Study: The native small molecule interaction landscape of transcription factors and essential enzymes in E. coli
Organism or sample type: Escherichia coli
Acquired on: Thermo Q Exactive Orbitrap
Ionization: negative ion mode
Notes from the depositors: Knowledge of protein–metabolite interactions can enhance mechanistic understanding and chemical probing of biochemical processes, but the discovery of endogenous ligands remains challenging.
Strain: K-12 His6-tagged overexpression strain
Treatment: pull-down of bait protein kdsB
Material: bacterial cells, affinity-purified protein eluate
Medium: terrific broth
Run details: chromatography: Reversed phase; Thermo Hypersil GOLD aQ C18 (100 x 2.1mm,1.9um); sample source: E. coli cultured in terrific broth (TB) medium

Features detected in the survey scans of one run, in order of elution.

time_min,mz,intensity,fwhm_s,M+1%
6.98,367.285,6.8e4,14,-
6.98,277.181,6.7e4,10,-
6.98,260.818,5.3e4,76,-
6.98,145.013,3.2e4,90,-
6.98,262.852,3.0e4,48,-
6.98,194.988,2.5e4,16,-
6.98,110.974,2.3e4,5,-
7.00,355.285,1.4e5,7,-
7.00,281.143,1.3e5,11,-
7.00,441.322,4.2e4,5,-
7.00,495.441,4.0e4,5,-
7.00,149.951,3.8e4,65,-
7.00,132.867,3.1e4,26,-
7.00,144.054,2.7e4,7,-
7.02,494.969,1.2e5,6,-
7.02,249.149,4.9e4,19,-
7.02,305.124,4.1e4,33,-
7.02,295.227,3.9e4,23,-
7.02,300.018,2.4e4,10,-
7.04,298.247,5.3e4,36,-
7.04,343.158,3.8e4,5,-
7.04,153.018,2.9e4,20,-
7.06,163.075,1.2e5,48,-
7.06,425.327,6.8e4,11,-
7.06,166.993,3.3e4,35,-
7.06,243.196,3.3e4,9,-
7.06,139.002,2.9e4,15,-
7.08,339.290,1.3e5,6,-
7.08,196.061,3.2e4,79,-
7.10,369.301,7.4e4,16,-
7.10,202.071,5.2e4,75,-
7.10,205.126,4.0e4,25,-
7.10,229.127,3.1e4,37,-
7.10,399.202,2.5e4,12,-
7.12,371.316,7.9e4,6,-
7.12,283.137,5.5e4,6,-
7.12,151.057,5.3e4,28,-
7.12,261.098,3.9e4,65,-
7.12,201.039,3.7e4,70,-
7.12,303.108,3.5e4,63,-
7.12,349.186,3.3e4,27,-
7.12,239.201,3.0e4,6,-
7.14,199.115,6.7e4,11,-
7.14,544.966,5.8e4,5,-
7.14,257.066,3.1e4,66,-
7.16,156.012,5.1e4,32,-
7.16,284.974,2.8e4,17,-
7.16,261.819,2.7e4,10,-
7.18,125.899,1.4e5,22,-
7.18,214.832,5.0e4,76,-
7.18,199.006,4.8e4,22,-
7.18,309.153,4.2e4,5,-
7.18,167.850,3.9e4,88,-
7.18,343.230,3.8e4,29,-
7.18,357.174,3.8e4,6,-
7.18,359.207,3.4e4,10,-
7.20,179.055,1.0e5,13,-
7.20,127.896,7.0e4,86,-
7.20,212.834,6.0e4,61,-
7.20,149.955,5.0e4,89,-
7.20,353.306,4.8e4,5,-
7.20,339.181,3.7e4,39,-
7.20,130.058,3.3e4,7,-
7.20,209.081,2.9e4,148,-
7.20,413.327,2.8e4,6,-
7.22,549.283,8.3e4,5,-
7.22,175.115,5.4e4,28,-
7.22,219.142,3.9e4,23,-
7.22,269.175,2.7e4,15,-
7.24,445.258,1.3e5,5,-
7.24,409.331,5.6e4,5,-
7.24,701.415,4.8e4,7,-
7.24,397.078,4.6e4,5,-
7.24,234.157,3.8e4,16,-
7.24,317.070,3.5e4,16,-
7.24,145.031,3.2e4,8,-
7.26,466.247,1.4e5,5,-
7.26,657.210,1.1e5,5,-
7.26,452.232,1.1e5,5,-
7.26,349.130,9.8e4,6,-
7.26,173.099,7.9e4,5,-
7.26,500.199,7.0e4,5,-
7.26,167.037,5.3e4,11,-
7.26,383.170,3.6e4,13,-
7.26,209.154,2.8e4,11,-
7.28,125.898,1.1e5,17,-
7.28,245.030,6.9e4,44,-
7.28,259.819,6.3e4,73,-
7.28,563.299,5.4e4,5,-
7.28,674.421,5.3e4,13,-
7.28,227.004,3.3e4,7,-
7.30,132.899,1.0e5,111,-
7.30,316.779,4.4e4,13,-
7.30,193.086,3.7e4,68,-
7.32,412.176,1.4e5,5,33
7.32,397.332,1.3e5,8,-
7.32,175.075,9.9e4,6,-
7.32,607.325,5.8e4,6,-
7.32,177.055,4.0e4,7,-
7.32,226.006,3.6e4,41,-
7.34,323.169,8.4e4,7,-
7.34,651.350,6.5e4,6,-
7.34,739.403,5.9e4,7,-
7.34,695.376,5.6e4,8,-
7.36,467.373,6.5e4,11,-
7.38,125.899,1.3e5,17,-
7.38,411.093,8.6e4,5,-
7.38,192.910,7.9e4,12,-
7.38,169.848,5.9e4,112,-
7.38,385.186,5.3e4,39,-
7.38,135.080,4.6e4,43,-
7.38,827.456,3.1e4,6,-
7.40,629.390,1.1e5,5,-
7.40,229.965,4.3e4,14,-
7.42,411.347,6.3e4,6,-
7.42,285.207,4.4e4,8,-
7.42,373.045,3.9e4,19,-
7.42,401.218,3.7e4,21,-
7.44,673.418,1.1e5,17,-
7.44,243.018,6.4e4,14,-
7.44,454.051,5.1e4,5,-
7.44,154.050,5.0e4,179,-
7.44,405.213,4.9e4,75,-
7.44,194.045,4.7e4,43,-
7.44,391.197,4.4e4,23,-
7.44,242.066,4.0e4,6,-
7.44,197.154,3.6e4,18,-
7.44,284.974,3.4e4,12,-
7.44,285.244,3.3e4,8,-
7.46,313.274,1.1e5,5,-
7.46,137.891,8.1e4,112,-
7.46,273.883,7.5e4,12,-
7.46,226.072,5.5e4,54,-
7.46,283.082,5.5e4,17,-
7.46,232.924,5.2e4,13,-
7.46,289.093,4.8e4,7,-
7.46,372.808,4.8e4,12,-
7.46,196.902,4.7e4,13,-
7.46,180.066,4.4e4,28,-
7.46,283.191,3.9e4,104,-
7.46,295.155,3.9e4,11,-
7.46,169.122,3.9e4,20,-
7.46,397.186,3.8e4,15,-
7.46,165.055,3.7e4,115,-
7.46,371.207,3.5e4,15,-
7.48,160.060,1.4e5,327,-
7.48,149.096,5.8e4,14,-
7.48,216.087,5.6e4,138,-
7.48,202.071,5.3e4,59,-
7.48,167.034,4.5e4,9,-
7.48,189.131,4.2e4,11,-
7.48,196.061,3.9e4,14,-
7.50,335.171,9.3e4,76,-
7.50,115.919,8.7e4,115,-
7.50,375.024,7.0e4,44,-
7.50,169.016,5.2e4,30,-
7.50,183.138,4.4e4,77,-
7.50,149.951,4.1e4,13,-
7.52,731.477,1.1e5,7,57
7.54,768.491,1.1e5,5,-
7.54,311.974,6.3e4,57,-
7.54,337.184,5.6e4,8,-
7.54,468.243,4.9e4,7,-
7.54,673.357,4.6e4,5,-
7.54,135.065,3.6e4,10,-
7.56,409.166,5.9e4,7,-
7.56,708.455,5.5e4,5,-
7.56,285.171,3.2e4,10,-
7.56,122.031,3.0e4,8,-
7.58,297.279,7.8e4,6,-
7.58,164.060,7.4e4,10,-
7.58,219.102,5.9e4,11,-
7.58,181.035,4.1e4,7,-
7.60,133.065,9.6e4,5,-
7.60,130.991,3.1e4,12,-
7.62,359.262,1.2e5,23,-
7.64,125.899,1.4e5,7,-
7.64,423.260,4.5e4,11,-
7.66,439.379,1.3e5,8,-
7.66,439.125,5.5e4,6,-
7.66,745.492,4.0e4,5,-
7.66,391.251,3.5e4,13,-
7.68,470.261,1.2e5,39,-
7.68,313.238,8.3e4,7,-
7.68,271.154,3.4e4,8,-
7.70,225.149,3.3e4,8,-
7.72,509.420,5.2e4,13,-
7.72,277.181,3.4e4,14,-
7.74,235.170,1.2e5,26,-
7.74,272.122,3.6e4,7,-
7.76,252.058,1.3e5,6,-
7.76,253.056,1.0e5,5,-
7.76,119.024,3.3e4,12,-
7.78,165.018,1.2e5,335,-
7.78,125.899,1.1e5,6,-
7.78,453.394,5.9e4,6,-
7.78,551.176,4.9e4,37,-
7.78,257.239,3.2e4,8,-
7.80,417.212,6.3e4,17,-
7.80,136.039,3.8e4,22,-
7.80,209.081,3.6e4,13,-
7.82,353.215,1.1e5,8,-
7.82,435.260,8.0e4,38,-
7.82,498.256,4.2e4,13,-
7.84,173.117,4.4e4,16,-
7.84,138.018,4.0e4,25,-
7.84,309.171,3.9e4,17,-
7.86,364.270,1.2e5,14,-
7.86,240.058,1.1e5,7,-
7.86,174.954,4.4e4,37,-
7.88,166.039,1.2e5,11,-
7.88,125.899,1.1e5,13,-
7.88,167.037,7.4e4,8,-
7.88,241.056,6.6e4,7,-
7.88,247.082,5.8e4,84,-
7.88,361.186,4.7e4,66,-
7.88,137.096,4.5e4,29,-
7.88,125.096,4.1e4,101,-
7.88,245.139,3.8e4,7,-
7.88,269.175,3.6e4,12,-
7.90,247.010,7.0e4,75,-
7.90,305.124,6.8e4,64,-
7.90,261.098,5.9e4,55,-
7.90,170.118,4.8e4,80,-
7.90,461.258,4.7e4,7,-
7.90,155.946,4.6e4,39,-
7.90,169.016,4.1e4,14,-
7.92,177.091,4.2e4,106,-
7.92,165.055,3.6e4,20,-
7.94,219.087,7.5e4,152,-
7.94,149.955,4.3e4,21,-
7.94,363.202,4.2e4,25,-
7.94,230.986,3.9e4,8,-
7.96,345.246,7.4e4,37,-
7.96,401.218,5.2e4,25,-
7.96,182.045,4.8e4,50,-
7.96,227.055,4.6e4,13,-
7.96,373.150,4.2e4,8,-
7.96,411.202,3.7e4,6,-
7.98,389.076,6.9e4,23,-
7.98,317.037,6.9e4,23,-
7.98,493.426,6.3e4,6,-
7.98,230.945,5.1e4,37,-
7.98,158.045,5.0e4,125,-
7.98,154.050,4.9e4,29,-
7.98,261.189,4.5e4,17,-
7.98,107.024,4.1e4,16,-
7.98,397.187,4.0e4,7,-
7.98,241.180,3.6e4,8,-
8.00,244.997,7.0e4,38,-
8.00,244.119,5.8e4,84,-
8.00,327.108,5.5e4,21,-
8.00,375.166,5.3e4,30,-
8.00,170.045,5.3e4,152,-
8.00,172.060,5.2e4,105,-
8.00,211.060,4.4e4,19,-
8.00,393.213,4.3e4,12,-
8.00,391.198,4.2e4,7,-
8.04,481.426,8.7e4,11,-
8.04,232.924,6.9e4,15,-
8.08,264.160,5.3e4,6,-
8.10,125.899,9.1e4,25,-
8.12,117.018,1.3e5,457,-
8.12,405.250,1.2e5,32,-
8.12,231.123,4.5e4,24,-
8.12,172.141,4.4e4,8,-
8.12,125.096,4.4e4,11,-
8.14,551.467,6.0e4,8,-
8.14,110.023,3.7e4,10,-
8.18,220.146,6.5e4,125,-
8.20,275.204,5.8e4,18,-
8.22,207.138,1.3e5,39,-
8.22,283.082,5.3e4,17,-
8.22,247.118,4.6e4,12,-
8.22,397.186,4.5e4,6,-
8.22,435.260,4.2e4,5,-
8.24,373.045,1.4e5,8,-
8.24,421.281,1.1e5,35,-
8.24,293.124,5.6e4,24,-
8.24,132.867,5.4e4,60,-
8.24,407.229,5.2e4,31,-
8.24,227.055,4.9e4,8,-
8.24,201.040,4.8e4,26,-
8.24,549.346,4.2e4,9,-
8.26,151.987,4.7e4,17,-
8.26,417.213,4.3e4,8,-
8.28,618.298,6.4e4,12,-
8.28,450.223,5.9e4,25,-
8.28,165.055,5.9e4,21,-
8.28,210.076,5.9e4,94,-
8.28,461.257,5.6e4,13,-
8.28,170.995,5.2e4,35,-
8.30,171.084,5.6e4,52,-
8.30,215.128,5.4e4,277,-
8.32,402.006,6.7e4,24,-
8.34,523.473,1.1e5,8,-
8.34,252.059,1.0e5,5,-
8.34,154.050,5.9e4,8,-
8.36,341.251,7.7e4,46,-
8.36,243.051,6.6e4,146,-
8.36,138.055,5.9e4,48,-
8.36,197.117,5.1e4,92,-
8.37,257.066,5.1e4,43,-
8.39,122.023,8.7e4,459,-
8.39,141.091,7.3e4,80,-
8.39,339.181,6.9e4,15,-
8.39,274.138,5.6e4,50,-
8.41,172.097,7.8e4,52,-
8.41,341.124,7.0e4,26,-
8.43,357.319,1.2e5,45,-
8.43,355.339,1.2e5,18,-
8.43,415.233,8.2e4,52,-
8.43,341.288,7.1e4,12,-
8.45,343.303,1.3e5,39,-
8.45,392.236,1.1e5,36,-
8.45,151.075,9.8e4,61,-
8.45,429.212,6.8e4,38,-
8.47,237.113,7.6e4,19,-
8.49,359.298,9.0e4,32,-
8.49,330.308,8.4e4,15,-
8.49,171.084,7.1e4,8,-
8.51,327.236,1.2e5,53,-
8.51,369.155,9.8e4,29,-
8.53,133.065,7.9e4,5,-
8.53,401.181,6.6e4,27,-
8.55,155.001,1.4e5,60,-
8.55,135.893,1.3e5,46,-
8.55,178.843,1.1e5,8,-
8.55,303.236,9.2e4,32,-
8.55,138.969,7.8e4,10,-
8.55,311.223,7.0e4,19,-
8.57,445.241,1.3e5,71,-
8.57,634.445,1.3e5,8,-
8.57,265.263,1.2e5,14,-
8.57,427.210,1.1e5,6,-
8.57,315.181,1.0e5,35,-
8.57,325.165,1.0e5,30,-
8.57,374.273,9.3e4,8,-
8.57,358.278,8.5e4,24,-
8.57,170.045,8.0e4,14,-
8.57,305.124,7.7e4,8,-
8.59,401.254,1.2e5,36,-
8.59,180.841,1.1e5,13,-
8.59,170.995,1.0e5,27,-
8.61,261.134,1.1e5,87,-
8.61,746.463,1.1e5,17,-
8.61,392.291,9.1e4,12,-
8.61,529.267,8.7e4,15,-
8.61,165.054,7.7e4,10,-
8.61,261.098,7.5e4,15,-
8.63,369.192,8.6e4,36,-
8.65,333.155,1.0e5,54,-
8.65,341.124,9.6e4,28,-
8.65,355.140,9.0e4,41,-
8.65,243.159,8.4e4,34,-
8.65,246.106,8.0e4,9,-
8.67,401.291,1.2e5,43,-
8.67,283.191,1.1e5,85,-
8.67,450.274,8.6e4,14,-
8.69,461.258,1.2e5,20,-
8.69,169.998,1.2e5,60,-
8.69,139.039,1.1e5,46,-
8.69,716.594,9.2e4,6,-
8.69,271.155,8.5e4,32,-
8.71,387.239,1.4e5,42,-
8.71,377.255,1.4e5,28,-
8.71,467.250,1.3e5,38,-
8.71,648.418,1.2e5,16,-
8.71,233.190,1.1e5,7,-
8.71,420.303,9.5e4,14,-
8.71,434.319,8.6e4,8,-
8.71,216.087,8.6e4,17,-
8.72,330.255,1.2e5,43,-
8.72,339.145,1.1e5,28,-
8.72,401.181,1.0e5,15,-
8.72,151.075,8.1e4,6,-
8.72,415.233,8.0e4,6,-
8.74,121.064,8.7e4,9,-
8.78,299.186,1.3e5,66,-
8.80,477.289,1.3e5,36,-
8.80,185.100,1.2e5,48,-
8.80,387.166,1.1e5,38,-
8.80,257.066,8.9e4,14,-
8.80,180.066,8.7e4,8,-
8.82,385.186,1.4e5,101,-
8.82,470.260,1.3e5,41,-
8.82,169.016,1.1e5,22,-
8.82,203.055,1.1e5,50,-
8.82,325.165,1.1e5,8,-
8.82,194.045,9.6e4,20,-
8.84,556.303,1.2e5,15,-
8.84,152.985,1.1e5,66,-
8.84,369.155,1.1e5,13,-
8.84,503.226,1.1e5,13,-
8.84,718.572,9.7e4,19,-
8.84,154.050,9.2e4,22,-
8.84,482.304,9.2e4,22,-
8.86,402.006,1.3e5,58,-
8.86,199.133,9.7e4,462,-
8.92,415.197,9.5e4,10,-
